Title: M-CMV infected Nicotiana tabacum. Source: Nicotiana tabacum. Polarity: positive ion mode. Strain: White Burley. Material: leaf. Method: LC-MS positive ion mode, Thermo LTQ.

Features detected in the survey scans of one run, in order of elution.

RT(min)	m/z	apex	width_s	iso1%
0.84	144.1	2.4e5	2	-
0.84	168.1	1.1e5	4	-
0.84	179.1	1.5e5	2	-
0.85	150.1	3.2e5	2	-
0.86	84.0	7.2e5	2	9
0.86	103.0	1.6e5	30	-
0.86	172.1	1.6e5	2	19
0.86	272.2	9.2e4	2	-
0.87	102.0	8.1e5	2	-
0.87	330.1	3.8e5	2	13
0.88	152.0	2.7e6	3	6
0.88	134.9	6.7e5	3	-
0.88	321.9	2.2e5	4	21
0.88	256.1	8.4e4	2	-
0.89	161.1	1.4e5	2	19
0.91	136.0	6.5e6	2	7
0.92	330.2	3.1e5	2	-
0.95	163.1	2.9e5	4	-
0.95	146.1	4.3e5	2	-
0.96	244.1	3.5e5	2	11
0.96	118.0	2.7e6	2	7
0.98	515.4	5.9e5	2	27
0.98	130.1	1.4e5	2	-
0.99	279.1	1.7e5	25	-
1.00	256.0	7.8e5	2	13
1.00	242.1	2.4e5	2	9
1.00	91.0	9.9e4	30	-
1.04	132.1	3.5e5	2	-
1.05	168.1	2.6e5	3	-
1.08	339.0	2.1e5	2	19
1.09	170.0	5.1e6	2	9
1.09	149.1	2.9e6	2	10
1.10	515.4	5.8e5	2	30
1.11	240.2	4.4e5	2	20
1.11	102.1	2.7e5	2	-
1.12	153.0	2.4e7	2	6
1.12	304.2	3.2e5	2	-
1.12	306.0	1.6e5	2	-
1.12	307.1	9.3e4	3	13
1.13	150.1	3.1e5	2	17
1.15	341.2	4.5e5	1	23
1.15	179.1	3.9e5	2	17
1.15	240.2	3.0e5	3	19
1.15	515.4	2.6e5	2	26
1.15	356.1	1.3e5	1	26
1.17	163.1	8.2e7	2	10
1.17	324.8	6.3e6	2	15
1.17	323.2	2.7e5	3	-
1.17	361.0	1.9e5	5	37
1.17	195.2	1.1e5	2	-
1.18	323.9	3.4e5	4	-
1.20	235.7	1.4e5	6	-
1.20	222.1	2.1e5	4	15
1.20	341.3	1.1e5	2	21
1.21	93.0	5.6e5	5	5
1.21	515.4	1.9e5	2	36
1.27	515.4	2.8e6	2	29
1.27	193.0	1.1e5	3	-
1.27	210.0	8.3e5	5	8
1.27	258.2	2.6e5	1	9
1.28	159.1	9.8e4	19	-
1.28	316.1	8.4e4	2	16
1.28	202.2	3.5e5	2	15
1.31	179.0	8.8e5	2	12
1.31	124.0	2.6e5	2	8
1.31	357.2	2.4e5	2	20
1.32	161.0	1.0e7	2	13
1.32	332.3	2.9e5	2	18
1.32	320.7	1.9e5	2	-
1.32	234.0	1.4e5	2	21
1.32	147.0	1.3e5	3	-
1.33	515.4	8.2e5	1	32
1.33	130.1	1.1e5	2	-
1.35	96.1	1.5e5	2	-
1.36	186.0	6.9e6	2	11
1.36	138.1	4.4e6	2	10
1.36	371.1	7.0e5	2	21
1.36	323.0	1.2e5	2	30
1.37	182.1	8.3e5	2	11
1.37	367.1	1.6e5	2	22
1.38	429.9	1.5e5	2	24
1.38	245.0	7.8e5	2	11
1.39	261.9	8.4e4	2	21
1.41	256.0	4.7e5	2	12
1.42	136.0	1.0e5	2	-
1.44	168.0	2.5e5	2	-
1.44	226.0	1.5e5	2	17
1.45	205.0	2.6e5	2	13
1.47	176.1	1.5e5	2	-
1.47	307.1	1.0e5	2	12
1.48	132.0	3.3e6	2	9
1.48	166.0	1.2e5	3	-
1.53	135.0	2.6e7	2	6
1.53	269.0	1.2e6	2	14
1.53	268.3	2.1e5	3	-
1.53	208.0	1.4e5	2	18
1.53	412.9	1.0e5	2	22
1.53	266.0	2.7e5	2	18
1.53	348.3	1.1e5	2	19
1.54	132.1	2.8e6	2	11
